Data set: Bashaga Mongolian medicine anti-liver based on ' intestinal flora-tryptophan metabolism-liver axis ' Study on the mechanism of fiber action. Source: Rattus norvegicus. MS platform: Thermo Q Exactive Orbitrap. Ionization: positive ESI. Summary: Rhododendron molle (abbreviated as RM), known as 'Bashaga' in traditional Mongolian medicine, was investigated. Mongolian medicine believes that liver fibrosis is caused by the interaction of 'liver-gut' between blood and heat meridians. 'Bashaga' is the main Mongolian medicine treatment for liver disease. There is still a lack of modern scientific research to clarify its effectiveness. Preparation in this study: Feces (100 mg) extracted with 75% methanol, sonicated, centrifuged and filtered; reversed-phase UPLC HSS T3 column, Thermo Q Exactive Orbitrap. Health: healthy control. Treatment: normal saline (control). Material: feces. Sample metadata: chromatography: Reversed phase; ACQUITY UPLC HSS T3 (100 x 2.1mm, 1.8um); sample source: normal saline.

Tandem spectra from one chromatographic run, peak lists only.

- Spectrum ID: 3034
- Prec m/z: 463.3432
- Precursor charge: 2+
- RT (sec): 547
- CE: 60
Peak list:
71.0864 (22.3)
73.0293 (31.5)
73.0656 (7.4)
80.0552 (5.2)
85.1020 (9.7)
87.0447 (14.5)
89.0604 (100.0)
92.3051 (5.4)
133.0862 (33.2)
177.1125 (12.9)

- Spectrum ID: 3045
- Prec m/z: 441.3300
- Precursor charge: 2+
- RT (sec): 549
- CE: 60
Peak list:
67.0551 (5.0)
69.0708 (11.3)
71.0863 (21.2)
73.0293 (30.6)
79.0550 (12.0)
81.0707 (17.2)
83.0863 (4.4)
85.1019 (10.1)
87.0447 (11.1)
89.0604 (100.0)
91.0549 (4.5)
92.3019 (4.4)
93.0705 (10.1)
95.0860 (24.2)
98.9848 (92.0)
105.0706 (13.4)
107.0858 (10.6)
119.0860 (8.1)
121.1016 (4.6)
133.0862 (44.1)
155.0106 (44.4)
177.1127 (13.2)

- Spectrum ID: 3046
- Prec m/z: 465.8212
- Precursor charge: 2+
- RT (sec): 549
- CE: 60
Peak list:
71.0863 (19.9)
74.5614 (8.9)
81.0702 (10.2)
83.0865 (9.0)
89.0604 (100.0)
89.9837 (9.2)
92.3030 (79.7)
131.8644 (9.6)
132.0807 (10.0)
133.0862 (42.9)
159.0922 (10.6)
217.5918 (9.8)
415.8801 (11.7)
416.9337 (10.4)
508.6493 (11.0)
525.2905 (15.6)
613.3430 (40.0)
657.3635 (18.3)
686.1595 (10.6)
694.4657 (15.2)
781.5341 (12.2)
901.8384 (11.7)

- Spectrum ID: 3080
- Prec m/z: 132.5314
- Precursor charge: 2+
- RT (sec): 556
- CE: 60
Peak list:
59.9312 (8.9)
88.0049 (14.6)
88.5069 (4.8)
89.0027 (100.0)
89.5036 (7.5)
90.0013 (6.8)
97.0101 (14.4)
97.5121 (8.1)
98.0079 (91.7)
98.5086 (6.8)
99.0063 (6.0)
99.5130 (4.4)
100.5105 (39.4)
105.0704 (4.9)
107.0130 (9.0)
109.5157 (13.9)
112.0181 (5.4)
115.9645 (14.7)
117.9599 (75.9)
118.9678 (26.9)
135.9703 (23.3)
140.9757 (4.9)

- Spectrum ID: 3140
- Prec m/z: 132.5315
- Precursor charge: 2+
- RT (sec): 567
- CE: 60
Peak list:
59.9312 (7.5)
88.0049 (14.2)
88.5068 (6.1)
89.0026 (100.0)
89.5035 (6.3)
90.0012 (6.8)
97.0101 (14.6)
97.5123 (7.5)
98.0078 (92.2)
98.5087 (7.0)
99.0063 (5.8)
100.0141 (4.3)
100.5105 (34.6)
107.0130 (9.2)
109.5157 (12.4)
112.0181 (4.8)
115.9645 (13.2)
117.9599 (71.7)
118.9678 (23.9)
119.9575 (4.9)
135.9703 (23.4)
140.9757 (5.3)

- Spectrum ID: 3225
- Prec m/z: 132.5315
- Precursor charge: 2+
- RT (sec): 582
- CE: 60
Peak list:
59.9312 (7.2)
88.0049 (13.9)
88.5037 (4.6)
89.0027 (100.0)
89.5034 (6.4)
90.0013 (5.9)
97.0102 (12.5)
97.5123 (6.1)
98.0079 (90.8)
98.5091 (5.6)
99.0065 (6.8)
99.5129 (4.4)
100.5105 (37.5)
107.0131 (7.7)
109.5157 (10.6)
112.0183 (5.2)
115.9645 (13.2)
117.9599 (67.9)
118.9678 (22.2)
119.9575 (4.9)
135.9703 (21.4)
140.9756 (5.3)

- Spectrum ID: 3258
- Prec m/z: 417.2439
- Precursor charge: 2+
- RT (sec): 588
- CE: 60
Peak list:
59.0501 (77.3)
87.0448 (53.0)
91.0550 (6.7)
105.0704 (6.2)
118.0654 (18.6)
119.0858 (5.8)
130.0654 (12.2)
131.0732 (6.3)
132.0811 (6.1)
144.0808 (6.7)
145.0882 (12.3)
146.0966 (100.0)
159.1041 (5.2)
180.1279 (30.8)
180.6289 (6.3)
203.1302 (7.2)
204.1384 (11.2)
232.1513 (6.3)
279.1849 (5.5)
319.2169 (32.3)
320.2198 (5.6)
423.2646 (12.2)

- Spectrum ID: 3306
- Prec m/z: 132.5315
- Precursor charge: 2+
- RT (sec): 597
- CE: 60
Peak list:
59.9312 (9.0)
88.0050 (13.9)
88.5067 (6.2)
89.0027 (100.0)
89.5038 (7.6)
90.0013 (7.1)
97.0102 (12.7)
97.5122 (7.0)
98.0079 (95.6)
98.5089 (7.7)
99.0064 (6.1)
99.5129 (4.4)
100.5106 (37.7)
107.0130 (7.8)
109.5157 (11.4)
112.0182 (5.0)
115.9645 (14.9)
117.9600 (79.6)
118.9679 (25.3)
119.9574 (4.8)
135.9703 (23.8)
140.9756 (5.4)

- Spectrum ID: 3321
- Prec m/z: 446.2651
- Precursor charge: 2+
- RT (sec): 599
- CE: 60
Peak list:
87.0448 (37.6)
91.0589 (27.0)
92.3047 (13.1)
106.0657 (11.8)
118.0654 (13.8)
130.0658 (12.1)
131.0727 (7.0)
132.0811 (5.9)
145.0886 (13.1)
146.0967 (100.0)
147.0998 (5.8)
158.0961 (13.0)
167.0554 (5.7)
172.1129 (5.8)
180.1282 (50.7)
180.6296 (6.8)
203.1304 (5.8)
204.1384 (20.4)
232.1518 (15.7)
319.2179 (34.2)
360.0272 (6.0)
423.2631 (6.6)

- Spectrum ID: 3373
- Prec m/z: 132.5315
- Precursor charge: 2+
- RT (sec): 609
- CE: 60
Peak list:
59.9312 (7.4)
88.0049 (11.9)
88.5037 (4.5)
88.5068 (4.3)
89.0027 (87.8)
89.5038 (5.6)
90.0013 (5.6)
97.0102 (12.9)
97.5125 (6.2)
98.0079 (100.0)
98.5085 (6.2)
99.0064 (7.4)
100.5105 (31.3)
107.0131 (9.6)
109.5157 (12.9)
112.0183 (4.9)
115.9646 (12.4)
117.9599 (65.9)
118.9680 (20.5)
135.9703 (18.7)
140.9758 (4.4)

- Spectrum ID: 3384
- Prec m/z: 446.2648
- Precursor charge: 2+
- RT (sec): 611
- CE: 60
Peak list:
87.0448 (49.2)
91.0549 (14.3)
92.3065 (6.5)
118.0654 (12.8)
130.0653 (16.0)
132.0812 (7.0)
144.0807 (6.5)
146.0967 (100.0)
158.0963 (11.8)
165.0708 (5.1)
172.1125 (5.0)
180.1285 (36.2)
180.6295 (7.6)
203.1310 (12.3)
204.1384 (11.8)
226.1330 (5.9)
232.1521 (13.8)
255.1540 (5.3)
279.1858 (4.4)
289.1706 (5.2)
319.2173 (31.7)
423.2641 (16.8)

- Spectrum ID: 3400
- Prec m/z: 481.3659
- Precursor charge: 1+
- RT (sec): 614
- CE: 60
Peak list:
59.0878 (3.5)
60.0340 (3.8)
69.0054 (3.5)
79.9632 (4.1)
81.0191 (4.9)
191.1042 (48.0)
202.0765 (4.4)
233.7608 (3.7)
240.8853 (5.3)
313.2522 (6.8)
329.2446 (33.2)
397.3051 (4.9)
481.3668 (100.0)

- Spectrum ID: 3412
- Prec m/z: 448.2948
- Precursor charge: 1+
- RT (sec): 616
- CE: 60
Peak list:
112.0060 (6.1)
151.0756 (5.1)
236.0832 (5.4)
275.0743 (5.2)
299.2345 (100.0)
448.2946 (89.1)

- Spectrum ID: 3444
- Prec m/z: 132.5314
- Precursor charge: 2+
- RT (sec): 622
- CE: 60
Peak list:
59.9311 (8.0)
88.0049 (12.6)
88.5036 (4.1)
89.0026 (92.7)
89.5034 (5.7)
90.0012 (6.2)
97.0101 (14.3)
97.5123 (8.5)
98.0078 (100.0)
98.5085 (7.9)
99.0066 (6.5)
100.5105 (32.6)
107.0131 (11.7)
109.5157 (12.0)
112.0183 (4.4)
115.9645 (15.4)
117.9599 (76.3)
118.9678 (25.0)
119.9577 (5.7)
135.9703 (23.2)
140.9756 (5.3)

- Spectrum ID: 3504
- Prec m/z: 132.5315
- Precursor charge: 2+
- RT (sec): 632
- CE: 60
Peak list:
59.9311 (9.1)
88.0049 (14.7)
89.0027 (90.9)
89.5036 (7.0)
90.0014 (6.7)
97.0102 (13.2)
97.5123 (10.6)
98.0079 (100.0)
98.5091 (7.6)
99.0064 (6.8)
99.5128 (5.9)
100.5105 (40.9)
107.0128 (8.1)
109.5157 (14.8)
115.9646 (15.1)
116.9738 (5.1)
117.9599 (80.0)
118.9679 (25.4)
119.9574 (4.8)
135.9702 (23.0)
140.9754 (4.8)

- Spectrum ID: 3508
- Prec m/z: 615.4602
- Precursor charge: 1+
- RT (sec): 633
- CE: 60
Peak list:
50.9312 (4.2)
57.0301 (5.1)
89.0312 (5.3)
245.1304 (5.0)
380.8784 (5.7)
597.4479 (28.2)
615.4573 (100.0)

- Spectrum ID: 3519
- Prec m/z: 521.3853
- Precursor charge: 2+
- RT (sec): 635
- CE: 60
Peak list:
73.0293 (24.4)
85.1018 (13.3)
87.0447 (19.2)
89.0604 (100.0)
92.3013 (4.3)
92.3074 (5.6)
133.0861 (42.0)
177.1125 (11.6)

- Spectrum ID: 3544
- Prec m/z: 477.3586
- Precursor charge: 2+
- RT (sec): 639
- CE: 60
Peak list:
71.0863 (19.8)
73.0292 (31.8)
73.0657 (6.0)
85.1020 (11.7)
87.0446 (15.3)
89.0604 (100.0)
90.0637 (4.6)
92.3045 (5.9)
102.0681 (4.8)
124.0810 (6.2)
133.0862 (39.1)
177.1126 (12.4)

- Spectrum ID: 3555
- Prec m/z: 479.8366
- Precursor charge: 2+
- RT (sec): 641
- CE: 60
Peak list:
69.0708 (10.1)
71.0863 (29.3)
73.0656 (5.4)
85.1019 (10.5)
89.0604 (100.0)
92.3055 (9.9)
96.9219 (4.7)
97.4209 (5.1)
133.0861 (31.0)
177.1126 (9.8)
211.1171 (5.4)
266.0250 (4.9)
525.2889 (21.0)
569.3154 (32.3)
613.3383 (30.1)
657.3671 (33.7)
677.4816 (7.0)
701.3955 (15.6)
721.5007 (7.8)
745.4135 (7.1)
765.5306 (7.4)
809.5529 (8.8)

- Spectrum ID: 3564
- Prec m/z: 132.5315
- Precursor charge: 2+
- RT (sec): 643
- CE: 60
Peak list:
59.9312 (7.4)
88.0050 (13.5)
88.5068 (4.9)
89.0027 (84.9)
89.5036 (6.4)
90.0015 (5.0)
97.0102 (14.0)
97.5122 (7.8)
98.0079 (100.0)
98.5090 (8.1)
99.0065 (6.2)
99.5128 (4.6)
100.5105 (30.6)
107.0132 (10.0)
109.5157 (14.6)
115.9645 (16.2)
116.9721 (4.8)
117.9600 (80.9)
118.9679 (24.3)
119.9576 (5.9)
135.9703 (22.4)
140.9757 (6.5)

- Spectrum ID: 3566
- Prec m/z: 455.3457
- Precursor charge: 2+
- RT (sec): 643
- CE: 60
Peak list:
71.0865 (21.7)
73.0292 (30.2)
85.1020 (9.0)
87.0447 (12.3)
89.0604 (100.0)
92.3036 (8.2)
102.0678 (4.2)
133.0861 (47.5)
177.1123 (13.3)

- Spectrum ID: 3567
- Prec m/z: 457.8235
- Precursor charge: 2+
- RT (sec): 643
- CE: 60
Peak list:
69.0706 (17.2)
71.0864 (36.1)
73.0657 (5.9)
81.0706 (19.0)
85.1019 (15.9)
87.0448 (7.6)
89.0604 (100.0)
107.0860 (6.0)
133.0861 (37.1)
177.1118 (15.8)
333.1883 (6.3)
377.2142 (6.5)
481.2636 (14.7)
525.2885 (37.9)
569.3160 (32.8)
570.3162 (7.1)
613.3386 (34.0)
657.3646 (17.0)
701.3901 (15.8)
721.5079 (8.3)
765.5260 (13.2)
897.6035 (18.7)

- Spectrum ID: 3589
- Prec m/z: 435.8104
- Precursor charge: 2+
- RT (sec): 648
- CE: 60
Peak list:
71.0865 (64.4)
76.1844 (9.4)
80.2971 (11.2)
85.1018 (13.6)
89.0604 (100.0)
92.3005 (19.7)
92.3069 (58.4)
93.0705 (9.7)
99.7923 (10.5)
114.9558 (9.8)
115.2032 (10.6)
132.6504 (9.7)
133.0862 (20.7)
152.6009 (10.0)
173.0894 (9.6)
200.2378 (82.7)
283.5518 (9.4)
481.2614 (21.9)
525.2891 (48.0)
569.2361 (10.3)
569.3193 (34.8)
658.0669 (10.2)

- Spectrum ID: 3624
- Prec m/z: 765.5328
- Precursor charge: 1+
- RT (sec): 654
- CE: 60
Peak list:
58.8886 (5.0)
426.5048 (6.3)
496.3021 (6.5)
721.9227 (6.4)
765.5327 (100.0)

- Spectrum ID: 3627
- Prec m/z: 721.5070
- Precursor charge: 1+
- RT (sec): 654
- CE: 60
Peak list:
53.0809 (1.3)
59.0501 (3.2)
82.9676 (1.5)
105.8631 (1.7)
109.9603 (1.6)
130.0729 (1.7)
184.8552 (1.6)
458.8746 (1.9)
520.8143 (2.5)
721.5067 (100.0)

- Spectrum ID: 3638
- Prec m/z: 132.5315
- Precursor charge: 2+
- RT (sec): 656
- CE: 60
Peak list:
59.9312 (7.2)
88.0049 (13.5)
88.5076 (5.3)
89.0027 (83.9)
89.5040 (4.5)
90.0014 (5.3)
97.0101 (13.2)
97.5121 (8.6)
98.0079 (100.0)
98.5090 (7.9)
99.0063 (7.6)
100.5106 (31.4)
107.0131 (10.8)
109.5157 (13.8)
112.0181 (4.6)
115.9645 (15.3)
117.9600 (78.2)
118.9679 (23.1)
119.9575 (6.0)
135.9703 (23.7)
140.9760 (4.7)

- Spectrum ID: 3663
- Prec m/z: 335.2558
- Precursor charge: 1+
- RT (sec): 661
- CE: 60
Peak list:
80.9486 (6.7)
126.9612 (5.9)
155.0355 (6.0)
335.2554 (100.0)

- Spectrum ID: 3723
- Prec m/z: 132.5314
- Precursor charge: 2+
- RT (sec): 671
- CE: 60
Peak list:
59.9312 (10.1)
88.0050 (14.3)
88.5067 (6.1)
89.0027 (96.2)
89.5038 (6.2)
90.0014 (7.2)
97.0101 (15.5)
97.5122 (8.0)
98.0079 (100.0)
98.5086 (9.0)
99.0062 (5.8)
99.5129 (4.9)
100.5105 (37.8)
107.0130 (10.7)
109.5156 (11.5)
115.9644 (17.0)
117.9599 (81.7)
118.9679 (25.9)
119.9575 (4.9)
135.9704 (23.8)
140.9756 (5.2)

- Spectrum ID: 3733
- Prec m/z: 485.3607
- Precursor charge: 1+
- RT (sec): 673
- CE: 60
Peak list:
53.9269 (1.4)
53.9291 (2.9)
59.0501 (1.7)
87.0448 (2.0)
98.9636 (1.4)
133.9268 (1.3)
143.1576 (1.3)
424.1220 (1.5)
485.3608 (100.0)

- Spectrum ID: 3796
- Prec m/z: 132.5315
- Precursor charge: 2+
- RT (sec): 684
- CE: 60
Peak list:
59.9311 (7.9)
88.0049 (13.7)
88.5074 (7.9)
89.0027 (95.5)
89.5040 (7.0)
90.0014 (7.8)
91.0550 (5.8)
97.0102 (13.3)
97.5122 (7.1)
98.0079 (100.0)
98.5089 (7.0)
99.0064 (7.4)
100.0146 (5.1)
100.5105 (39.0)
105.0707 (6.0)
107.0132 (8.5)
109.5156 (12.8)
112.0183 (7.1)
115.9645 (16.5)
117.9600 (75.4)
118.9679 (23.9)
135.9704 (25.2)

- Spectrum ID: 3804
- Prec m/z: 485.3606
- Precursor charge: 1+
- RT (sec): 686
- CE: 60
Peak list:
53.9292 (3.4)
59.0502 (5.6)
60.0537 (2.6)
61.9893 (2.3)
69.0417 (2.7)
87.0447 (3.8)
110.0355 (2.5)
124.8877 (3.1)
219.1139 (4.5)
362.1149 (3.6)
449.2670 (2.5)
485.3606 (100.0)

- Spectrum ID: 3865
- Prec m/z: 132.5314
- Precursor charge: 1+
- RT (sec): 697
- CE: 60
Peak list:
59.9311 (15.9)
88.0049 (14.1)
89.0026 (94.6)
90.0010 (6.8)
97.0101 (13.7)
98.0078 (100.0)
99.0065 (6.3)
100.0151 (4.2)
107.0130 (13.5)
112.0183 (5.3)
115.9645 (17.9)
116.9733 (6.5)
117.9599 (84.9)
118.9678 (35.5)
119.9574 (6.8)

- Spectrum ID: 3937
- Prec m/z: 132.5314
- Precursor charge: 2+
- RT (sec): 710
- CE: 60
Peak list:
59.9312 (7.5)
88.0049 (15.3)
88.5073 (6.2)
89.0026 (100.0)
89.5039 (6.1)
90.0012 (5.8)
97.0102 (14.0)
97.5124 (6.5)
98.0078 (92.7)
98.5089 (8.4)
99.0065 (7.3)
99.5128 (4.8)
100.0152 (4.1)
100.5105 (39.5)
107.0129 (8.0)
109.5158 (11.5)
115.9643 (14.3)
117.9599 (76.5)
118.9679 (25.5)
119.9575 (4.9)
135.9703 (26.1)
140.9754 (5.1)

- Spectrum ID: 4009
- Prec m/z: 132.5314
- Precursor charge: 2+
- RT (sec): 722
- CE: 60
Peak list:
59.9312 (8.1)
88.0050 (15.8)
88.5074 (5.4)
89.0027 (96.7)
89.5036 (6.1)
90.0012 (6.7)
97.0102 (11.8)
97.5121 (7.3)
98.0079 (100.0)
98.5087 (6.9)
99.0063 (6.6)
99.5126 (5.4)
100.5106 (33.2)
107.0133 (8.2)
109.5158 (11.6)
115.9645 (13.9)
117.9599 (76.2)
118.9679 (23.3)
119.9575 (4.2)
135.9703 (22.3)
140.9756 (4.7)

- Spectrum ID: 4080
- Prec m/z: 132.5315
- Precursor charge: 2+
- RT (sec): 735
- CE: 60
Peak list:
59.9312 (8.3)
88.0050 (14.6)
88.5072 (6.7)
89.0026 (79.4)
89.5041 (4.9)
90.0012 (6.7)
97.0101 (15.5)
97.5124 (7.6)
98.0078 (100.0)
98.5085 (7.4)
99.0067 (6.6)
100.5105 (35.2)
101.0114 (4.2)
107.0132 (9.6)
109.5157 (12.3)
112.0184 (4.3)
115.9644 (13.7)
117.9599 (79.7)
118.9678 (23.0)
119.9575 (5.4)
135.9702 (21.9)
140.9755 (4.6)

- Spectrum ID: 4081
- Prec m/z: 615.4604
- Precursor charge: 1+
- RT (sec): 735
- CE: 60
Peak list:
93.0102 (42.2)
107.9672 (85.4)
226.2721 (46.5)
251.2742 (44.5)
273.8011 (42.2)
295.0641 (41.2)
434.5212 (44.1)
476.7935 (51.6)
520.8826 (48.3)
615.4588 (100.0)

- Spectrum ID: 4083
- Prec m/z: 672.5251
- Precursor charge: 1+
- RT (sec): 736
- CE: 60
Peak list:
57.0708 (100.0)
59.0591 (52.7)
71.0864 (63.5)
87.0448 (67.4)
89.0604 (97.3)
106.0764 (56.8)
110.9363 (63.9)
136.8195 (70.5)
156.0832 (56.6)
428.6545 (73.6)
508.6672 (77.6)
645.7709 (65.4)

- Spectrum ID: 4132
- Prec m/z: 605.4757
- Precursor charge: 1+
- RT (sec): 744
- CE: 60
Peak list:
53.0551 (8.5)
130.0900 (10.1)
150.1987 (10.3)
307.2244 (100.0)
314.8537 (10.1)
321.2403 (60.6)
322.0110 (10.0)
329.1940 (10.1)
438.4275 (10.6)

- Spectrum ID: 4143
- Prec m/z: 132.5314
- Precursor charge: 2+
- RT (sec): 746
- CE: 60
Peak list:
59.9313 (7.4)
88.0049 (10.6)
88.5073 (5.0)
89.0026 (86.6)
89.5033 (7.0)
90.0013 (5.3)
97.0101 (16.2)
97.5122 (9.4)
98.0078 (100.0)
98.5091 (6.8)
99.0063 (6.7)
100.0143 (4.8)
100.5105 (34.6)
101.0117 (4.6)
107.0130 (11.4)
109.5157 (11.2)
115.9645 (13.0)
117.9599 (70.3)
118.9678 (19.8)
119.9575 (4.6)
135.9704 (20.4)
140.9757 (6.7)

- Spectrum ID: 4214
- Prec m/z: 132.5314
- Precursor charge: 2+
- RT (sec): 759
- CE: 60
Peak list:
59.9312 (9.2)
88.0049 (14.0)
88.5073 (7.3)
89.0026 (97.7)
89.5030 (7.9)
90.0014 (6.2)
97.0102 (15.7)
97.5124 (8.8)
98.0078 (100.0)
98.5091 (9.6)
99.0063 (6.1)
99.5129 (5.5)
100.5106 (36.4)
107.0131 (14.4)
109.5157 (16.3)
112.0183 (5.0)
115.9645 (14.8)
117.9599 (89.0)
118.9679 (25.3)
119.9577 (6.1)
135.9703 (27.7)
140.9756 (5.8)

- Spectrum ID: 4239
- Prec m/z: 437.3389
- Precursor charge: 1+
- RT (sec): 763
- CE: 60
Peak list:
64.0124 (3.8)
67.9923 (3.6)
81.0705 (5.2)
185.8195 (4.9)
437.3389 (100.0)
